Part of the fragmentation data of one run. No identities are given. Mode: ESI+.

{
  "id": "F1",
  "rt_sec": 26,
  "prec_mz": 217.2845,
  "peak_mz": [132.102, 195.049, 173.044, 195.995, 201.167, 123.041, 158.118, 187.922, 205.057, 174.989],
  "rel": [100, 53, 43, 42, 42, 38, 35, 35, 35, 29]
}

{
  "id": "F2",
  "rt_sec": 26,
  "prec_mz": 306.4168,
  "peak_mz": [175.068, 132.104, 241.122, 127.126, 181.083, 174.978, 267.074, 113.059, 164.927, 174.029],
  "rel": [100, 63, 61, 51, 50, 49, 47, 46, 45, 43]
}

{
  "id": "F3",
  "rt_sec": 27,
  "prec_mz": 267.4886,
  "peak_mz": [177.002, 120.080, 207.976, 242.995, 183.008, 221.031, 248.245, 225.054, 130.997, 122.928],
  "rel": [100, 91, 82, 77, 75, 64, 64, 52, 27, 11]
}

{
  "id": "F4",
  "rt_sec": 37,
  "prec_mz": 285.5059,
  "peak_mz": [95.084, 146.120, 215.205, 243.168, 283.263, 269.162, 187.775, 283.115, 265.156, 123.114],
  "rel": [100, 100, 95, 93, 87, 84, 76, 75, 73, 71]
}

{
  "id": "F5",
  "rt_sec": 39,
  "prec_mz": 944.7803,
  "peak_mz": [517.313, 375.171, 724.364, 854.854, 854.964, 717.729, 717.692, 782.388, 850.688, 908.600],
  "rel": [100, 77, 73, 63, 63, 50, 47, 44, 44, 44]
}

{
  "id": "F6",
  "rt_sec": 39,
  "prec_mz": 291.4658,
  "peak_mz": [160.132, 273.214, 245.974, 161.135, 142.129, 110.073, 112.111, 289.132, 235.072, 158.115],
  "rel": [100, 29, 23, 21, 19, 17, 17, 16, 15, 14]
}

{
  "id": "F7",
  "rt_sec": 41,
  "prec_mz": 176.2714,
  "peak_mz": [158.003, 158.959, 158.116, 128.954, 156.103, 134.050, 105.942, 117.981, 116.040, 140.103],
  "rel": [100, 79, 54, 48, 48, 46, 45, 42, 41, 35]
}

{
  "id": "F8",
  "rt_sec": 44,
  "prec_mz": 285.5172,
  "peak_mz": [223.172, 133.086, 239.152, 226.223, 226.890, 101.059, 201.072, 110.000, 191.000, 250.035],
  "rel": [100, 89, 87, 84, 84, 82, 82, 80, 80, 80]
}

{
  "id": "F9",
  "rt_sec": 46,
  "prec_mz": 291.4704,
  "peak_mz": [140.110, 125.117, 273.010, 160.134, 273.214, 278.116, 220.966, 141.113, 149.910, 289.145],
  "rel": [100, 96, 89, 87, 85, 85, 84, 82, 82, 78]
}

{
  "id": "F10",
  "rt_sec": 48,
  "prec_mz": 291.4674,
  "peak_mz": [160.132, 273.216, 253.070, 203.008, 143.131, 118.037, 154.999, 274.221, 140.108, 232.004],
  "rel": [100, 56, 37, 36, 34, 32, 32, 32, 26, 26]
}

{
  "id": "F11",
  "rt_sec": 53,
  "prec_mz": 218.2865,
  "peak_mz": [213.955, 105.963, 189.927, 173.120, 177.008],
  "rel": [100, 97, 73, 64, 56]
}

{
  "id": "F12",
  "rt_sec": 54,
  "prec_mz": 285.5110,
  "peak_mz": [239.001, 283.172, 234.069, 237.013, 265.263, 243.234, 208.844, 121.100, 151.879, 219.033],
  "rel": [100, 100, 98, 98, 96, 94, 92, 90, 90, 88]
}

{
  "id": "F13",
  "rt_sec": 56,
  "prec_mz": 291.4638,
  "peak_mz": [160.133, 180.075, 289.122, 250.967, 272.876, 289.216, 220.171, 242.995, 273.226, 281.080],
  "rel": [100, 70, 70, 65, 58, 58, 55, 55, 52, 49]
}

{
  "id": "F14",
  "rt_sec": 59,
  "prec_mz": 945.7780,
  "peak_mz": [944.001, 174.037, 185.037, 701.455, 522.216, 765.431, 668.452, 848.242, 894.711, 751.700],
  "rel": [100, 40, 33, 33, 28, 26, 25, 24, 22, 21]
}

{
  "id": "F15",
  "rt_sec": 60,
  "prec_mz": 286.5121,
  "peak_mz": [152.982, 146.055, 183.997, 272.019, 244.243, 276.903, 171.908, 249.180, 155.103, 248.245],
  "rel": [100, 89, 86, 86, 82, 82, 79, 77, 75, 73]
}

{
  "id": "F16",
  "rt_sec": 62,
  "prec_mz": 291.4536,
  "peak_mz": [160.133, 107.070, 192.982, 158.111, 231.968, 273.225, 274.196, 289.122, 144.102, 169.045],
  "rel": [100, 37, 37, 35, 35, 30, 29, 27, 24, 24]
}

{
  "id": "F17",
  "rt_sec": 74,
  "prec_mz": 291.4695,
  "peak_mz": [160.132, 273.208, 198.081, 124.045, 289.206, 123.045, 182.948, 139.039, 146.129, 75.905],
  "rel": [100, 55, 40, 38, 37, 36, 35, 30, 29, 27]
}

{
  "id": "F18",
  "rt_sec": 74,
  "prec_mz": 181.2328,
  "peak_mz": [141.957, 159.971, 150.005, 97.967, 165.093, 94.080, 141.925, 130.974, 179.070],
  "rel": [100, 91, 46, 42, 41, 38, 38, 38, 29]
}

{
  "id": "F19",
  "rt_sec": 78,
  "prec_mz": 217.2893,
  "peak_mz": [154.992, 157.146, 147.025, 177.005, 194.944, 125.984, 215.100, 173.995, 192.010, 116.106],
  "rel": [100, 88, 82, 82, 82, 77, 67, 65, 60, 56]
}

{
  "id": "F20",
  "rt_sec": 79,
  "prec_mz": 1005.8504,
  "peak_mz": [944.004, 438.680, 840.243, 944.994, 637.018, 943.361, 541.449, 834.193, 353.255, 613.025],
  "rel": [100, 29, 25, 25, 22, 18, 16, 15, 14, 12]
}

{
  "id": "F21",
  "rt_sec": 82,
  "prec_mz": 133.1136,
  "peak_mz": [113.965, 112.031, 99.000, 78.096, 99.107],
  "rel": [100, 49, 39, 34, 28]
}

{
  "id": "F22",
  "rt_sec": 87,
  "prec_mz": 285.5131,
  "peak_mz": [265.253, 141.129, 97.938, 223.050, 117.090, 278.265, 260.922, 265.149, 221.073, 257.249],
  "rel": [100, 98, 94, 94, 90, 87, 83, 83, 79, 77]
}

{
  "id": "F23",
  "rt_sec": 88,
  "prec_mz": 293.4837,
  "peak_mz": [160.130, 291.086, 237.049, 178.057, 206.096, 179.065, 131.000, 177.005, 139.036, 147.046],
  "rel": [100, 74, 49, 45, 43, 41, 41, 41, 40, 39]
}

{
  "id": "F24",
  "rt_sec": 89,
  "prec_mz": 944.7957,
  "peak_mz": [739.781, 587.857, 139.039, 799.729, 936.772, 600.777, 818.477, 462.696, 811.882, 847.709],
  "rel": [100, 83, 69, 66, 53, 50, 48, 47, 47, 47]
}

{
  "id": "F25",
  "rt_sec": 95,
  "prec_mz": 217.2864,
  "peak_mz": [176.936, 103.077, 157.087, 177.005, 135.119, 140.115, 155.974, 210.997, 130.977, 200.088],
  "rel": [100, 89, 89, 83, 82, 82, 80, 80, 70, 70]
}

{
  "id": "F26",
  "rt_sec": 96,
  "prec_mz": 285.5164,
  "peak_mz": [223.089, 247.237, 159.145, 185.127, 78.072, 195.169, 123.043, 111.855, 111.115, 113.960],
  "rel": [100, 84, 46, 46, 44, 44, 38, 37, 31, 29]
}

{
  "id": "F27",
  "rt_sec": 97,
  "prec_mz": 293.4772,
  "peak_mz": [160.133, 273.213, 139.041, 140.107, 161.137, 275.165, 135.040, 162.136, 274.222, 209.946],
  "rel": [100, 30, 23, 21, 19, 14, 13, 13, 13, 12]
}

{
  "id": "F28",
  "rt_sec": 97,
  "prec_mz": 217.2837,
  "peak_mz": [109.111, 200.012, 157.032, 164.105, 174.904, 152.083],
  "rel": [100, 84, 82, 64, 64, 43]
}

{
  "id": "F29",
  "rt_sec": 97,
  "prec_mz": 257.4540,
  "peak_mz": [127.065, 109.105, 157.009, 213.923, 160.988, 212.201, 255.253, 239.146, 211.035, 221.025],
  "rel": [100, 87, 85, 72, 70, 66, 66, 64, 57, 51]
}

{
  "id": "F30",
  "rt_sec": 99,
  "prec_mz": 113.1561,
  "peak_mz": [87.266],
  "rel": [100]
}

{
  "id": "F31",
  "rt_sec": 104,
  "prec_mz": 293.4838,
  "peak_mz": [160.132, 207.051, 122.898, 123.044, 249.077, 161.134, 209.091, 111.048, 140.101, 273.212],
  "rel": [100, 34, 32, 32, 31, 29, 29, 27, 25, 25]
}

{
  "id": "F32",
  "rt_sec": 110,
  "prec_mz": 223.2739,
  "peak_mz": [190.967, 111.966, 95.073, 112.953, 156.044, 165.042, 183.228, 200.967, 141.956, 167.064],
  "rel": [100, 98, 88, 83, 83, 83, 78, 76, 74, 67]
}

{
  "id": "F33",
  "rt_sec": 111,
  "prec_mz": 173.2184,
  "peak_mz": [158.004, 157.092, 125.987, 154.969, 108.949, 130.981, 138.114, 154.987, 131.036, 112.956],
  "rel": [100, 63, 60, 59, 51, 50, 50, 50, 48, 47]
}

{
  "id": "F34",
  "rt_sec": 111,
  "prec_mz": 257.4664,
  "peak_mz": [139.039, 122.070, 185.929, 131.002, 255.227, 156.950, 239.149, 128.047, 196.974, 103.083],
  "rel": [100, 91, 91, 89, 89, 78, 78, 76, 76, 58]
}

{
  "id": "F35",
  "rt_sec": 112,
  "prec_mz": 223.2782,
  "peak_mz": [114.967, 183.986, 142.998, 162.112, 163.957, 98.937, 197.027, 182.957, 182.981, 141.956],
  "rel": [100, 86, 80, 73, 71, 64, 64, 61, 61, 59]
}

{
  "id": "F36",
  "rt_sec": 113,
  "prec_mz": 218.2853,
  "peak_mz": [144.080, 203.088, 145.084, 166.099, 180.177, 183.107, 157.049, 131.006, 216.184],
  "rel": [100, 84, 74, 74, 74, 72, 71, 69, 62]
}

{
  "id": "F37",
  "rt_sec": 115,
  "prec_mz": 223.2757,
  "peak_mz": [144.001, 210.143, 192.137, 105.088, 160.983, 152.041, 169.923, 183.110, 149.022, 141.954],
  "rel": [100, 75, 72, 71, 71, 69, 69, 65, 60, 58]
}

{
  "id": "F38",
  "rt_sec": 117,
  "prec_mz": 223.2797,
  "peak_mz": [141.959, 182.986, 205.094, 182.965, 218.001, 153.017, 159.965, 167.965, 150.022, 171.037],
  "rel": [100, 50, 46, 46, 44, 43, 40, 40, 39, 39]
}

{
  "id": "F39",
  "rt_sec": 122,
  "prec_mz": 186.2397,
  "peak_mz": [128.933, 145.926, 100.929, 138.046, 127.890, 135.114, 126.964, 147.967, 147.032, 145.102],
  "rel": [100, 94, 88, 84, 78, 76, 72, 72, 66, 64]
}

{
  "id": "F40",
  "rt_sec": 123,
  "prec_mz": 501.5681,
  "peak_mz": [218.269, 434.070, 416.012, 179.076, 274.021, 429.981, 243.060, 341.236, 367.870, 389.069],
  "rel": [100, 90, 81, 80, 80, 78, 76, 76, 76, 73]
}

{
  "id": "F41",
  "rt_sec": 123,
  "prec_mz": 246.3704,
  "peak_mz": [130.963, 116.976, 204.946, 177.925, 227.193, 116.109, 151.047, 153.049, 199.026, 207.059],
  "rel": [100, 87, 85, 77, 74, 71, 65, 65, 65, 55]
}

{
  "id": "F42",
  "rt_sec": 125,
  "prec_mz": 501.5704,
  "peak_mz": [499.920, 236.294, 307.876, 383.274, 413.930, 154.022, 300.972, 408.118, 275.964, 341.071],
  "rel": [100, 91, 91, 85, 80, 76, 76, 76, 73, 73]
}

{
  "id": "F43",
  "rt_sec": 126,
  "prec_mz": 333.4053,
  "peak_mz": [167.068, 258.019, 315.131, 137.065, 285.043, 168.069, 298.146, 280.757, 290.019, 286.045],
  "rel": [100, 40, 37, 32, 32, 29, 29, 28, 28, 25]
}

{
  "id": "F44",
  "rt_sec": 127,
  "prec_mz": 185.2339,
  "peak_mz": [141.953, 183.100, 153.052, 125.062, 128.976, 145.896, 151.062, 162.904, 94.042, 142.048],
  "rel": [100, 82, 74, 61, 60, 52, 51, 48, 47, 46]
}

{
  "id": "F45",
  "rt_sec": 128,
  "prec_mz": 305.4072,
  "peak_mz": [137.058, 259.061, 171.204, 272.068, 208.847, 285.103, 178.094, 98.978, 122.048, 202.083],
  "rel": [100, 57, 30, 28, 27, 26, 25, 25, 25, 24]
}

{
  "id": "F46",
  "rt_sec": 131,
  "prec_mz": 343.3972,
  "peak_mz": [185.078, 153.056, 327.198, 299.893, 283.153, 341.174, 302.199, 193.050, 325.269, 233.118],
  "rel": [100, 66, 62, 48, 47, 47, 44, 42, 41, 39]
}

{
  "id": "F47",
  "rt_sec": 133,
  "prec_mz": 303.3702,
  "peak_mz": [137.059, 268.073, 216.105, 138.067, 167.090, 263.072, 172.095, 242.096, 151.071, 193.021],
  "rel": [100, 24, 22, 21, 21, 21, 20, 19, 19, 18]
}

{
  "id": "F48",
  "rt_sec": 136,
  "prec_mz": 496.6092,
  "peak_mz": [185.080, 227.089, 133.058, 186.086, 120.099, 331.093, 277.102, 440.080, 493.167, 197.074],
  "rel": [100, 60, 46, 43, 42, 35, 34, 34, 34, 33]
}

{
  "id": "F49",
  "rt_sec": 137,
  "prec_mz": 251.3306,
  "peak_mz": [249.033, 219.128, 241.994, 211.955, 217.755, 129.035, 139.903, 135.971, 151.052, 207.038],
  "rel": [100, 96, 95, 89, 87, 85, 85, 84, 84, 84]
}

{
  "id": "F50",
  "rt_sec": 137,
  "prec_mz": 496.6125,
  "peak_mz": [185.079, 153.064, 281.106, 282.112, 125.062, 209.080, 299.113, 169.048, 286.920, 305.688],
  "rel": [100, 30, 29, 29, 28, 28, 27, 27, 24, 24]
}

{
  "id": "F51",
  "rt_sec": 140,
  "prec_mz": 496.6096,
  "peak_mz": [185.079, 227.093, 317.124, 407.174, 153.048, 143.048, 311.114, 184.948, 401.126, 209.077],
  "rel": [100, 67, 62, 54, 46, 45, 45, 41, 40, 38]
}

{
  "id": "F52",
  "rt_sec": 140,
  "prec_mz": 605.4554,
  "peak_mz": [598.946, 603.810, 182.081, 339.063, 602.950, 516.066, 274.050, 252.122, 437.189, 502.057],
  "rel": [100, 92, 90, 90, 88, 80, 78, 77, 77, 77]
}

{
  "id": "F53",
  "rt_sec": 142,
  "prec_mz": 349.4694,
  "peak_mz": [212.900, 254.833, 273.067, 293.121, 308.051, 185.082, 201.868, 294.130, 301.066, 324.172],
  "rel": [100, 96, 96, 89, 86, 84, 84, 84, 84, 84]
}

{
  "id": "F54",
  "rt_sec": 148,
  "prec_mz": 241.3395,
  "peak_mz": [192.013, 97.099, 159.980, 200.015, 239.229, 187.078, 239.128, 225.042, 107.086, 223.029],
  "rel": [100, 89, 82, 79, 74, 72, 70, 69, 64, 62]
}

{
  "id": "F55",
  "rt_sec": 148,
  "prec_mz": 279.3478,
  "peak_mz": [200.111, 253.162, 197.150, 128.061, 259.094, 91.054, 194.050, 259.023, 241.017, 247.181],
  "rel": [100, 80, 72, 70, 69, 67, 53, 50, 47, 47]
}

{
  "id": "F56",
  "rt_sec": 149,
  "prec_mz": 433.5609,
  "peak_mz": [415.242, 243.066, 341.961, 412.223, 326.918, 431.207, 311.914, 315.017, 315.106, 295.191],
  "rel": [100, 85, 85, 79, 76, 75, 66, 66, 64, 61]
}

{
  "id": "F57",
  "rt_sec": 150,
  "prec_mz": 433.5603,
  "peak_mz": [313.219, 303.088, 329.029, 371.948, 137.035, 214.998, 264.110, 376.984, 396.181, 181.043],
  "rel": [100, 86, 86, 84, 81, 71, 71, 67, 60, 59]
}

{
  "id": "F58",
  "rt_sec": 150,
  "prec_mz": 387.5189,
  "peak_mz": [207.138, 123.081, 225.145, 149.100, 225.150, 371.229, 208.136, 369.183, 285.130, 132.035],
  "rel": [100, 42, 41, 40, 38, 35, 34, 33, 30, 28]
}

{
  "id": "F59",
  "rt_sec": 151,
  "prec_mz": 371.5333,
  "peak_mz": [369.126, 176.912, 265.081, 206.110, 269.031, 313.155, 163.044, 168.074, 177.108, 265.172],
  "rel": [100, 88, 82, 76, 76, 76, 74, 71, 68, 67]
}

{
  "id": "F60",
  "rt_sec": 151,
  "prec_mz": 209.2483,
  "peak_mz": [162.123, 177.113, 99.851, 182.056, 123.081, 154.907, 168.998, 99.083, 138.104, 125.989],
  "rel": [100, 96, 85, 80, 78, 75, 75, 65, 64, 49]
}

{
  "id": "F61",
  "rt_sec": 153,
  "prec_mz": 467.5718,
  "peak_mz": [361.397, 383.030, 112.082, 366.440, 280.077, 199.026, 239.005, 244.097, 381.090, 218.854],
  "rel": [100, 96, 91, 84, 82, 80, 80, 80, 78, 76]
}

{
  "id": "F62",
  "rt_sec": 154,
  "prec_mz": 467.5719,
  "peak_mz": [393.110, 265.094, 454.266, 123.048, 465.830, 153.125, 465.139, 210.088, 132.111, 314.732],
  "rel": [100, 94, 94, 92, 92, 88, 86, 84, 82, 82]
}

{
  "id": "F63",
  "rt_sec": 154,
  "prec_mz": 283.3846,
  "peak_mz": [281.131, 211.095, 229.126, 161.137, 231.084, 121.096, 219.206, 261.132, 167.106, 131.907],
  "rel": [100, 48, 45, 43, 43, 42, 41, 40, 39, 37]
}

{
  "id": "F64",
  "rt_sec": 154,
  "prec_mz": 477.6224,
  "peak_mz": [314.097, 238.956, 240.761, 316.895, 295.339, 434.245, 352.022, 331.118, 296.910, 265.136],
  "rel": [100, 84, 67, 63, 51, 51, 49, 43, 40, 33]
}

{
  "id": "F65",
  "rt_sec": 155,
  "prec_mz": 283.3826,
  "peak_mz": [281.136, 265.138, 247.137, 161.984, 111.080, 227.070, 110.971, 159.118, 174.095, 219.019],
  "rel": [100, 37, 28, 25, 23, 23, 22, 21, 20, 20]
}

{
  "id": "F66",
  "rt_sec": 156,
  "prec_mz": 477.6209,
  "peak_mz": [133.057, 359.180, 299.053, 249.938, 286.968, 131.050, 416.317, 181.067, 202.074, 415.230],
  "rel": [100, 98, 97, 90, 80, 75, 75, 71, 69, 69]
}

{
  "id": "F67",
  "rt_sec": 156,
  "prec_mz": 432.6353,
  "peak_mz": [415.253, 303.085, 324.964, 395.686, 265.075, 133.082, 237.099, 76.909, 393.426, 405.041],
  "rel": [100, 41, 40, 37, 34, 33, 33, 30, 30, 30]
}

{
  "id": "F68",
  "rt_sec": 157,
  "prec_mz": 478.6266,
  "peak_mz": [315.130, 283.132, 265.088, 141.000, 193.060, 241.067, 393.082, 437.955, 203.062, 315.155],
  "rel": [100, 89, 85, 83, 83, 77, 77, 76, 74, 74]
}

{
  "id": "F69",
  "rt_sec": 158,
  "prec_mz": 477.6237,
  "peak_mz": [277.089, 135.082, 405.709, 137.055, 459.821, 345.132, 233.963, 295.101, 416.029, 417.235],
  "rel": [100, 98, 93, 91, 89, 82, 80, 80, 80, 75]
}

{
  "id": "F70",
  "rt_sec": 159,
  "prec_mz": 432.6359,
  "peak_mz": [415.253, 416.260, 177.112, 430.984, 356.114, 133.087, 130.145, 136.075, 342.071, 275.987],
  "rel": [100, 34, 20, 17, 15, 15, 14, 13, 13, 12]
}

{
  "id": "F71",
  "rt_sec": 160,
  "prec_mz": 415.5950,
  "peak_mz": [177.112, 329.206, 151.040, 413.096, 173.075, 347.120, 266.145, 305.069, 133.086, 135.114],
  "rel": [100, 63, 62, 59, 57, 56, 55, 53, 52, 52]
}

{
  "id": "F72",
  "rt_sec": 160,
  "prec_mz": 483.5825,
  "peak_mz": [183.902, 267.035, 372.171, 223.071, 267.096, 254.084, 178.002, 451.180, 222.067, 247.081],
  "rel": [100, 86, 86, 85, 85, 83, 81, 79, 78, 78]
}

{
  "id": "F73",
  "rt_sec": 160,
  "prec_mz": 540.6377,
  "peak_mz": [519.238, 207.101, 441.998, 363.066, 443.065, 148.971, 474.197, 500.066, 273.731, 460.158],
  "rel": [100, 88, 86, 81, 78, 76, 75, 75, 73, 73]
}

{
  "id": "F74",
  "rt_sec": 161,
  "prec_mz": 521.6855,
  "peak_mz": [163.118, 243.917, 289.775, 120.078, 167.059, 269.110, 519.143, 327.112, 353.154, 507.304],
  "rel": [100, 83, 83, 78, 78, 76, 76, 73, 73, 73]
}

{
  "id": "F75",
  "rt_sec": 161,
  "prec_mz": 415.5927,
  "peak_mz": [193.906, 341.961, 413.215, 146.047, 377.112, 309.187, 413.270, 133.023, 239.069, 355.232],
  "rel": [100, 97, 89, 70, 68, 65, 64, 59, 58, 55]
}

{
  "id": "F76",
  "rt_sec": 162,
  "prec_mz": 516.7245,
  "peak_mz": [499.276, 500.378, 129.916, 513.984, 244.131, 444.054, 271.147, 225.150, 233.072, 330.785],
  "rel": [100, 49, 48, 47, 46, 46, 45, 44, 41, 41]
}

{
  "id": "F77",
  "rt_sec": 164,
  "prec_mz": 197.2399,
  "peak_mz": [133.094, 195.063, 112.027, 181.126, 113.901, 180.043, 152.968, 123.114, 152.036, 154.977],
  "rel": [100, 89, 84, 82, 80, 80, 79, 77, 73, 70]
}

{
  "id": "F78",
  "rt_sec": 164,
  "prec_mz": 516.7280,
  "peak_mz": [499.272, 283.149, 156.071, 189.097, 244.038, 359.037, 485.989, 500.271, 381.168, 229.970],
  "rel": [100, 53, 32, 30, 26, 25, 24, 23, 23, 20]
}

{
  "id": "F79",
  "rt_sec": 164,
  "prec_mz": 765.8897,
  "peak_mz": [628.136, 303.192, 323.055, 666.094, 480.129, 603.208, 273.073, 539.160, 597.705, 625.312],
  "rel": [100, 72, 72, 71, 67, 65, 64, 64, 64, 64]
}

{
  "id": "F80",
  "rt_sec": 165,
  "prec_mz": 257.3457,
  "peak_mz": [205.126, 109.107, 207.137, 198.956, 186.991, 219.060, 118.094, 93.087, 218.931, 107.084],
  "rel": [100, 79, 79, 71, 70, 70, 68, 67, 67, 62]
}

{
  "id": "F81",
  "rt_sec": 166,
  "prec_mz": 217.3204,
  "peak_mz": [174.064, 131.057, 159.078, 164.087, 149.182, 189.092, 187.070, 129.069, 145.066, 152.995],
  "rel": [100, 61, 55, 55, 51, 51, 50, 48, 47, 47]
}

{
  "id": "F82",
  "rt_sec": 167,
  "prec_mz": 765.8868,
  "peak_mz": [128.870, 295.062, 500.694, 270.083, 392.113, 593.670, 179.030, 539.192, 462.200, 605.201],
  "rel": [100, 91, 91, 79, 79, 77, 75, 74, 72, 70]
}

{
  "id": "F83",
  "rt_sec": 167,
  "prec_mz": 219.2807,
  "peak_mz": [174.073, 116.066, 201.095, 115.054, 145.971, 170.084, 131.046, 203.083, 128.060, 130.079],
  "rel": [100, 83, 76, 72, 57, 57, 54, 53, 50, 50]
}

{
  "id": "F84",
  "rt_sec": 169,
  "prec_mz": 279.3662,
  "peak_mz": [249.086, 153.990, 78.079, 217.124, 132.100, 225.090, 258.090, 239.125, 181.046, 235.127],
  "rel": [100, 91, 88, 82, 75, 75, 75, 74, 70, 70]
}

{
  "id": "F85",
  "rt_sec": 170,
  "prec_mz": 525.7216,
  "peak_mz": [219.102, 181.052, 310.178, 509.650, 322.073, 445.351, 183.037, 185.102, 343.099, 462.042],
  "rel": [100, 68, 68, 65, 64, 59, 57, 56, 55, 55]
}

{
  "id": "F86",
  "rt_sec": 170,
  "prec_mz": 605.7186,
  "peak_mz": [565.070, 275.066, 247.165, 339.178, 486.348, 412.212, 580.132, 263.125, 587.338, 297.148],
  "rel": [100, 93, 92, 89, 85, 79, 74, 72, 72, 70]
}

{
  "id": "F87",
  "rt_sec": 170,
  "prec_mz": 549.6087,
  "peak_mz": [457.040, 337.119, 375.129, 462.478, 542.982, 448.703, 353.214, 110.078, 489.116, 269.159],
  "rel": [100, 93, 93, 90, 90, 88, 86, 83, 81, 79]
}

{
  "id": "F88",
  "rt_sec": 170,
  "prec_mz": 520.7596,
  "peak_mz": [503.306, 504.308, 219.098, 189.089, 177.115, 224.786, 519.144, 177.145, 158.208, 280.051],
  "rel": [100, 71, 61, 38, 37, 28, 26, 25, 25, 24]
}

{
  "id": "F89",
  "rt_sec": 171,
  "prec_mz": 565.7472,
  "peak_mz": [563.153, 239.156, 413.141, 409.087, 204.890, 490.997, 107.049, 460.999, 283.058, 562.141],
  "rel": [100, 94, 79, 76, 73, 69, 66, 66, 65, 65]
}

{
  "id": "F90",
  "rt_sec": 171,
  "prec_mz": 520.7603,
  "peak_mz": [503.307, 504.303, 189.091, 133.083, 177.130, 506.072, 309.187, 226.079, 518.228, 133.048],
  "rel": [100, 59, 39, 33, 27, 24, 24, 21, 21, 20]
}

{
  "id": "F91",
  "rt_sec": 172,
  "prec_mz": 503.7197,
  "peak_mz": [177.108, 133.089, 353.218, 442.044, 341.244, 330.004, 355.007, 399.256, 301.086, 258.985],
  "rel": [100, 91, 89, 84, 77, 71, 69, 69, 65, 64]
}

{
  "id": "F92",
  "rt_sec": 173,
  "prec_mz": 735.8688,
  "peak_mz": [341.053, 389.113, 607.585, 283.139, 335.167, 372.966, 244.038, 625.118, 425.156, 246.056],
  "rel": [100, 92, 88, 84, 82, 79, 77, 77, 75, 74]
}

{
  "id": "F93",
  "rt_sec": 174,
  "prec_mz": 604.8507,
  "peak_mz": [587.327, 585.111, 369.081, 319.113, 251.917, 265.169, 321.124, 239.131, 329.000, 452.030],
  "rel": [100, 25, 24, 22, 21, 20, 20, 19, 19, 19]
}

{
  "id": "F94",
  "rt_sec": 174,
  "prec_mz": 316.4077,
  "peak_mz": [285.087, 301.166, 107.928, 299.153, 259.995, 296.139, 107.048, 91.977, 217.101, 279.137],
  "rel": [100, 100, 92, 92, 87, 87, 85, 78, 78, 78]
}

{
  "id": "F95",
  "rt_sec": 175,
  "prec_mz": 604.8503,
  "peak_mz": [587.325, 588.327, 181.048, 589.325, 124.047, 495.167, 297.140, 393.217, 510.585, 527.532],
  "rel": [100, 41, 34, 24, 22, 22, 21, 21, 20, 19]
}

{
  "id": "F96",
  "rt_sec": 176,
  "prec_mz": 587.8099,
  "peak_mz": [287.153, 133.087, 585.304, 331.093, 525.113, 155.069, 412.486, 321.163, 417.146, 243.122],
  "rel": [100, 76, 68, 66, 66, 62, 61, 60, 60, 59]
}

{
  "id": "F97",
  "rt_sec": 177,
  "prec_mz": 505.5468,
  "peak_mz": [209.154, 355.071, 250.067, 326.174, 351.131, 440.089, 195.973, 145.049, 267.162, 499.660],
  "rel": [100, 79, 77, 77, 77, 75, 72, 70, 69, 69]
}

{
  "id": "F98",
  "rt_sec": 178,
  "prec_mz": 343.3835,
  "peak_mz": [181.048, 325.086, 199.060, 168.146, 264.068, 283.085, 229.152, 131.875, 297.112, 235.099],
  "rel": [100, 73, 66, 43, 41, 38, 36, 35, 34, 33]
}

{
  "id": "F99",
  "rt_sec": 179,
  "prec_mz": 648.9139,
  "peak_mz": [631.348, 455.250, 594.659, 348.177, 95.046, 109.070, 614.114, 225.054, 350.188, 199.099],
  "rel": [100, 42, 39, 34, 31, 31, 31, 30, 30, 29]
}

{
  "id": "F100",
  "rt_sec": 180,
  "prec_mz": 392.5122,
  "peak_mz": [260.148, 193.084, 221.118, 375.202, 302.915, 192.008, 338.164, 142.024, 361.121, 209.825],
  "rel": [100, 98, 95, 65, 62, 58, 58, 57, 54, 53]
}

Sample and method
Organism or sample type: Homo sapiens
Acquired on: maXis
Extract: ethanol-water (1:1)
Clinical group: healthy
Method: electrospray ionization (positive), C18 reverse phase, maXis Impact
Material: skin swab
Title: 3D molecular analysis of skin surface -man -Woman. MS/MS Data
